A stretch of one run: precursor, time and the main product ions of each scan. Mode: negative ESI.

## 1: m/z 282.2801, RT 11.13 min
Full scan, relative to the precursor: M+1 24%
- picco 281.247: 100

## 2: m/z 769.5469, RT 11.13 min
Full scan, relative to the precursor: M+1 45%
- picco 126.904: 20
- picco 235.083: 3
- picco 249.188: 11
- picco 251.201: 5
- picco 252.204: 4
- picco 253.217: 6
- picco 255.232: 7
- picco 303.235: 4
- picco 489.304: 3
- picco 769.547: 100

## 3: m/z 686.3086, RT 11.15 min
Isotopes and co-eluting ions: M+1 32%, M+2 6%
- picco 283.262: 11
- picco 312.290: 15
- picco 641.539: 17
- picco 641.573: 100
- picco 642.579: 28

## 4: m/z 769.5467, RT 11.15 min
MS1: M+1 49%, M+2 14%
- picco 126.905: 24
- picco 235.083: 4
- picco 249.186: 31
- picco 250.188: 7
- picco 251.202: 4
- picco 253.217: 19
- picco 255.232: 9
- picco 281.249: 4
- picco 489.310: 8
- picco 769.546: 100

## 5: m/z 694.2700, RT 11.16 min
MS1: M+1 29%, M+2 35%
- picco 257.268: 100

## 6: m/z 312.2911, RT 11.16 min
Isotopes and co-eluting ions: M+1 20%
- picco 234.933: 37
- picco 267.285: 41
- picco 312.293: 100

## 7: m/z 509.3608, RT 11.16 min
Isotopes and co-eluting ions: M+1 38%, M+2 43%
- picco 126.905: 100
- picco 490.331: 94

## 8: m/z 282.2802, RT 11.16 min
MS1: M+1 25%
- picco 186.110: 100

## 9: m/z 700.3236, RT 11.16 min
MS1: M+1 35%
- picco 312.290: 21
- picco 313.296: 23
- picco 496.280: 18
- picco 516.297: 12
- picco 641.574: 100
- picco 642.571: 43
- picco 643.569: 12

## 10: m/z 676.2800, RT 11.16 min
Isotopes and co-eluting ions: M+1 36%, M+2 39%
- picco 126.906: 100
- picco 358.024: 56
- picco 617.466: 62

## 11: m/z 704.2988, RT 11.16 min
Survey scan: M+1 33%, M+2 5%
- picco 312.290: 100
- picco 313.291: 14
- picco 314.297: 13
- picco 642.573: 62
- picco 643.578: 29

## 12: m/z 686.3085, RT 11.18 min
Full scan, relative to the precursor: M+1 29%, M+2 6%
- picco 312.291: 35
- picco 641.575: 100
- picco 642.580: 19

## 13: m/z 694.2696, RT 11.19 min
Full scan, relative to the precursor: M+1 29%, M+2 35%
- picco 134.894: 84
- picco 331.282: 100

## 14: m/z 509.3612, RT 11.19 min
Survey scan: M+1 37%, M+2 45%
- picco 242.214: 100
- picco 433.263: 93

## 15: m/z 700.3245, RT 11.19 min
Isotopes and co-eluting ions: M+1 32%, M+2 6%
- picco 312.290: 64
- picco 456.274: 9
- picco 476.277: 11
- picco 485.794: 19
- picco 496.284: 13
- picco 516.289: 12
- picco 641.573: 100
- picco 642.573: 36

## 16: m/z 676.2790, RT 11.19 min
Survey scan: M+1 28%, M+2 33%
- picco 121.103: 93
- picco 617.492: 100

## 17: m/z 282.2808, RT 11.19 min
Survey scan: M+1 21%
- picco 209.680: 100

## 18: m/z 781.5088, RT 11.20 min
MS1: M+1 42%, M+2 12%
- picco 249.186: 85
- picco 250.191: 22
- picco 251.200: 11
- picco 253.217: 100
- picco 254.192: 5
- picco 254.221: 18
- picco 305.198: 6
- picco 485.256: 5
- picco 489.307: 27
- picco 721.493: 9

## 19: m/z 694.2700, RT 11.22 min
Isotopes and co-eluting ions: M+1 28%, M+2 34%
- picco 300.256: 100

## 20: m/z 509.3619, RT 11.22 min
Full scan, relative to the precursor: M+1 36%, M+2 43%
- picco 126.905: 100

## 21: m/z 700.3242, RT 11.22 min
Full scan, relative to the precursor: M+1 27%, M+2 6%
- picco 255.232: 9
- picco 312.291: 49
- picco 313.291: 13
- picco 434.300: 12
- picco 476.271: 10
- picco 496.283: 10
- picco 516.287: 8
- picco 641.545: 14
- picco 641.574: 100
- picco 642.577: 37

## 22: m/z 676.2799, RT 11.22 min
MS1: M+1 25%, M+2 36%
- picco 126.904: 100
- picco 532.333: 75

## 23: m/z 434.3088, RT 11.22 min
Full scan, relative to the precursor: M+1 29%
- picco 312.298: 100

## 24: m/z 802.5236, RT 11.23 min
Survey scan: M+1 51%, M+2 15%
- picco 126.907: 10
- picco 249.186: 8
- picco 281.251: 23
- picco 802.523: 100

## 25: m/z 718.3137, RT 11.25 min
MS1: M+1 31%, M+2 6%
- picco 312.291: 100
- picco 313.294: 16
- picco 318.979: 4

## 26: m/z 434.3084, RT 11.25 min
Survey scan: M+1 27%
- picco 312.293: 100
- picco 313.299: 75

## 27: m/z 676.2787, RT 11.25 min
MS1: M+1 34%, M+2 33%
- picco 126.904: 100
- picco 206.127: 90
- picco 283.284: 89

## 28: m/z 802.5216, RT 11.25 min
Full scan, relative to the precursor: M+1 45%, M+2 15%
- picco 162.980: 17
- picco 275.205: 19
- picco 281.248: 20
- picco 391.226: 29
- picco 737.421: 19
- picco 802.524: 100

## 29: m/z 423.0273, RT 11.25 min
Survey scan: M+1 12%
- picco 422.314: 100

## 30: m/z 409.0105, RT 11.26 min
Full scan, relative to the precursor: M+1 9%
- picco 311.290: 96
- picco 311.295: 97
- picco 389.256: 100

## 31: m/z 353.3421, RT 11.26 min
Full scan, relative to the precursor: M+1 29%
- picco 353.340: 100

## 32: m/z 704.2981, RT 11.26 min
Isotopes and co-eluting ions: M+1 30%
- picco 129.091: 15
- picco 312.289: 100
- picco 313.293: 47
- picco 314.302: 18
- picco 639.556: 15
- picco 642.577: 68
- picco 643.575: 50

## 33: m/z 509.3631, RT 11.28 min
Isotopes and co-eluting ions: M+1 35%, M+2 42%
- picco 507.483: 100

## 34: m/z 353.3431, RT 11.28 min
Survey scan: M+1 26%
- picco 353.339: 100
- picco 353.347: 90

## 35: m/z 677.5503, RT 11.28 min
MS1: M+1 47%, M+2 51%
- picco 677.439: 100

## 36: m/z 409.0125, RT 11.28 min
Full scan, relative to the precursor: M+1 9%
- picco 311.293: 100
- picco 389.250: 72
- picco 407.273: 88

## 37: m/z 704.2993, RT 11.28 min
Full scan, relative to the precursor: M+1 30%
- picco 312.295: 85
- picco 313.295: 30
- picco 641.572: 20
- picco 642.577: 100
- picco 643.562: 20
- picco 643.580: 25
- picco 644.577: 13

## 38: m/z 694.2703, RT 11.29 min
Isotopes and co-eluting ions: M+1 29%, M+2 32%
- picco 126.906: 100
- picco 381.376: 88

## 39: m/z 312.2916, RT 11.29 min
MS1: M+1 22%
- picco 264.273: 40
- picco 312.291: 100

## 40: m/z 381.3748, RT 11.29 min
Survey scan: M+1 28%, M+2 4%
- picco 100.935: 3
- picco 126.903: 5
- picco 285.206: 2
- picco 381.375: 100

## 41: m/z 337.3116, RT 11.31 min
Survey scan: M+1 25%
- picco 337.311: 100

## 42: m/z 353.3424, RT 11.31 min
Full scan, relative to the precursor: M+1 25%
- picco 353.342: 100

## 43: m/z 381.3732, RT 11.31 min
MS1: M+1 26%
- picco 126.906: 5
- picco 337.312: 7
- picco 381.374: 100

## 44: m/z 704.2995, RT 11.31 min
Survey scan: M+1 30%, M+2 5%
- picco 124.923: 22
- picco 312.291: 100
- picco 313.287: 29
- picco 313.297: 25
- picco 642.574: 73
- picco 643.577: 64
- picco 644.571: 18

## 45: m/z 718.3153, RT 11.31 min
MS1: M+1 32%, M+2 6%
- picco 312.291: 100
- picco 313.295: 21

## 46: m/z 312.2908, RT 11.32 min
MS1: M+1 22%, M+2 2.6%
- picco 264.266: 43
- picco 312.292: 100

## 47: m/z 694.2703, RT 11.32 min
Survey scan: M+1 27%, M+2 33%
- picco 677.452: 100

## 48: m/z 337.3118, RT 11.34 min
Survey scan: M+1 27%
- picco 337.309: 100

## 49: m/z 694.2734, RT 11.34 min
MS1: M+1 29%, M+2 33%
- picco 677.421: 100

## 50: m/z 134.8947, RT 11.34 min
- picco 134.895: 100

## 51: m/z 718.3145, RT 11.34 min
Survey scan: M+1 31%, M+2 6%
- picco 312.290: 100
- picco 313.293: 19

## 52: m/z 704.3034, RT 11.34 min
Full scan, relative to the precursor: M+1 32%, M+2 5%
- picco 312.287: 90
- picco 313.292: 43
- picco 642.574: 100
- picco 643.564: 57

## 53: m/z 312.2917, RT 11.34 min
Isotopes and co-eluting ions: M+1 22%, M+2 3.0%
- picco 264.268: 56
- picco 267.282: 42
- picco 307.906: 43
- picco 312.293: 100

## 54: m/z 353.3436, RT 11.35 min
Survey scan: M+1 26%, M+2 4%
- picco 353.342: 100

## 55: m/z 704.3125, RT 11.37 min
- picco 302.989: 17
- picco 312.289: 86
- picco 313.300: 24
- picco 642.573: 100
- picco 643.576: 50
- picco 644.583: 18

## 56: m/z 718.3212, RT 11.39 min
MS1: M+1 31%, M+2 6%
- picco 312.292: 100
- picco 313.293: 21

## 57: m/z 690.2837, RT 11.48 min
- picco 284.262: 69
- picco 285.264: 79
- picco 415.297: 53
- picco 642.583: 100

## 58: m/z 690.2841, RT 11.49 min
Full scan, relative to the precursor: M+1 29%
- picco 134.896: 49
- picco 284.262: 100
- picco 285.263: 52
- picco 642.580: 30

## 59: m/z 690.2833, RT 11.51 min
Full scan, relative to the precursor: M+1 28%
- picco 134.896: 17
- picco 284.261: 100
- picco 285.262: 39
- picco 642.575: 28

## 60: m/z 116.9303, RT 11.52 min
- picco 100.926: 54
- picco 116.929: 100

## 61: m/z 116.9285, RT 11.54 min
- picco 100.927: 36
- picco 116.929: 100

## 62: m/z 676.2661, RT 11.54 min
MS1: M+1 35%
- picco 126.906: 100

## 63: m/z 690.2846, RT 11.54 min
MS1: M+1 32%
- picco 284.260: 100
- picco 285.264: 48
- picco 642.578: 35

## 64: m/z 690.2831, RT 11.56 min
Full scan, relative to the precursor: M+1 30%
- picco 116.927: 27
- picco 135.896: 21
- picco 284.259: 100

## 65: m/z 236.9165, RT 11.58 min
- picco 216.913: 100

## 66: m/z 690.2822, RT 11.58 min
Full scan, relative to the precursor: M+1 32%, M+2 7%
- picco 136.891: 22
- picco 284.260: 100

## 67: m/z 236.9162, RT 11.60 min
- picco 216.904: 100

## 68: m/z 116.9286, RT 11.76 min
- picco 100.926: 48
- picco 116.928: 100

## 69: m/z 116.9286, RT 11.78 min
- picco 100.927: 43
- picco 116.929: 100

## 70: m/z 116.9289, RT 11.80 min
- picco 100.926: 32
- picco 116.929: 100

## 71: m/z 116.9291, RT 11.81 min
- picco 100.926: 19
- picco 116.929: 100

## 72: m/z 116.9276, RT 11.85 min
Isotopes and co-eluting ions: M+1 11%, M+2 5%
- picco 100.926: 29
- picco 116.929: 100

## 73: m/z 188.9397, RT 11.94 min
- picco 126.905: 100

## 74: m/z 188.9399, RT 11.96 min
- picco 126.905: 100
- picco 188.939: 45

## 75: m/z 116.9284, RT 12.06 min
- picco 100.926: 38
- picco 116.929: 100

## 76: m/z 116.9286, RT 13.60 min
- picco 116.928: 100

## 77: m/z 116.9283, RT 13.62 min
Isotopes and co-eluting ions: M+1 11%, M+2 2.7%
- picco 116.929: 100

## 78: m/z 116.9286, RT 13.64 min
- picco 116.929: 100

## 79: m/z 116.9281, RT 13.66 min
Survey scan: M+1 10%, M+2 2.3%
- picco 100.926: 60
- picco 116.929: 100

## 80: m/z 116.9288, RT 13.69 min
- picco 100.926: 41
- picco 116.929: 100

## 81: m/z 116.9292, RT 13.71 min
- picco 100.924: 31
- picco 116.929: 100

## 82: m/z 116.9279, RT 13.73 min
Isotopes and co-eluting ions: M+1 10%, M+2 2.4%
- picco 100.927: 23
- picco 116.929: 100

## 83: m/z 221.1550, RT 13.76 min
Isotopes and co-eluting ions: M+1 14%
- picco 138.910: 32
- picco 221.155: 100

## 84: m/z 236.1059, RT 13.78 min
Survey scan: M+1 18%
- picco 178.096: 95
- picco 192.113: 100

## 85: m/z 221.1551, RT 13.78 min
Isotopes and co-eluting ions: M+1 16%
- picco 221.158: 100

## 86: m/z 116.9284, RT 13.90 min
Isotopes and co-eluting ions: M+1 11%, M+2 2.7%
- picco 100.925: 38
- picco 116.928: 100

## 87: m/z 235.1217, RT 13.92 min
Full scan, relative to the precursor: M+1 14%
- picco 177.095: 84
- picco 207.139: 100

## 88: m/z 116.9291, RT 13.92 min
- picco 100.927: 60
- picco 116.928: 100

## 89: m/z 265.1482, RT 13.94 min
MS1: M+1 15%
- picco 220.830: 33
- picco 265.150: 100

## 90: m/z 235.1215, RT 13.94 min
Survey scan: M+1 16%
- picco 177.088: 100
- picco 218.098: 59

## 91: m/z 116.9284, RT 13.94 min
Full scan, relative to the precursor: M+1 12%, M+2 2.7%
- picco 100.924: 24
- picco 116.929: 100

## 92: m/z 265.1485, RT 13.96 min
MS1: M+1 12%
- picco 116.926: 39
- picco 265.149: 100

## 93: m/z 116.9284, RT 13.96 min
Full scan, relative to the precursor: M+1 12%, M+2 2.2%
- picco 100.926: 40
- picco 116.929: 100

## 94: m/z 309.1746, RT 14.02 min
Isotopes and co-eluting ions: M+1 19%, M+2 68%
- picco 188.934: 37
- picco 263.077: 31
- picco 309.175: 100

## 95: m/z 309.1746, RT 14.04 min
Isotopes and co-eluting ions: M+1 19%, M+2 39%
- picco 309.175: 100

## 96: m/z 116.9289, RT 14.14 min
- picco 100.926: 28
- picco 116.929: 100

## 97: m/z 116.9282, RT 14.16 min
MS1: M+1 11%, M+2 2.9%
- picco 100.926: 50
- picco 116.928: 100

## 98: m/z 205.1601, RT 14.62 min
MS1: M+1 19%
- picco 205.160: 100

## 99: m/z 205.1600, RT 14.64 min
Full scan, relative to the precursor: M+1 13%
- picco 205.160: 100

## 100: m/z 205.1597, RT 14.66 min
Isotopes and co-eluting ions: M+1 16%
- picco 152.994: 6
- picco 205.160: 100

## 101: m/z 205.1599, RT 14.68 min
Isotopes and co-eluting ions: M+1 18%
- picco 122.968: 7
- picco 205.160: 100

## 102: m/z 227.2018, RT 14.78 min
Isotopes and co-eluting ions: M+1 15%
- picco 188.942: 37
- picco 227.202: 100

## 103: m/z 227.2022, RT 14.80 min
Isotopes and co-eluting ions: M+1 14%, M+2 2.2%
- picco 188.940: 13
- picco 227.202: 100

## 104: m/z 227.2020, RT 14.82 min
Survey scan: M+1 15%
- picco 188.938: 18
- picco 227.202: 100

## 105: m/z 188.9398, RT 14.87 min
- picco 126.906: 100
- picco 188.939: 18

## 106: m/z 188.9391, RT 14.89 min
- picco 126.904: 100
- picco 188.938: 19

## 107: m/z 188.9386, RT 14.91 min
- picco 126.905: 100

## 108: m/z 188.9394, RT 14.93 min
- picco 126.905: 100
- picco 188.937: 22

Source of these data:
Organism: Asparagopsis taxiformis
Instrument: Bruker timsTOF
This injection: material: gametophyte thalli; sampling year: 2021; time: Summer; extract: crude extract; temp: 29; sample source: sample
Data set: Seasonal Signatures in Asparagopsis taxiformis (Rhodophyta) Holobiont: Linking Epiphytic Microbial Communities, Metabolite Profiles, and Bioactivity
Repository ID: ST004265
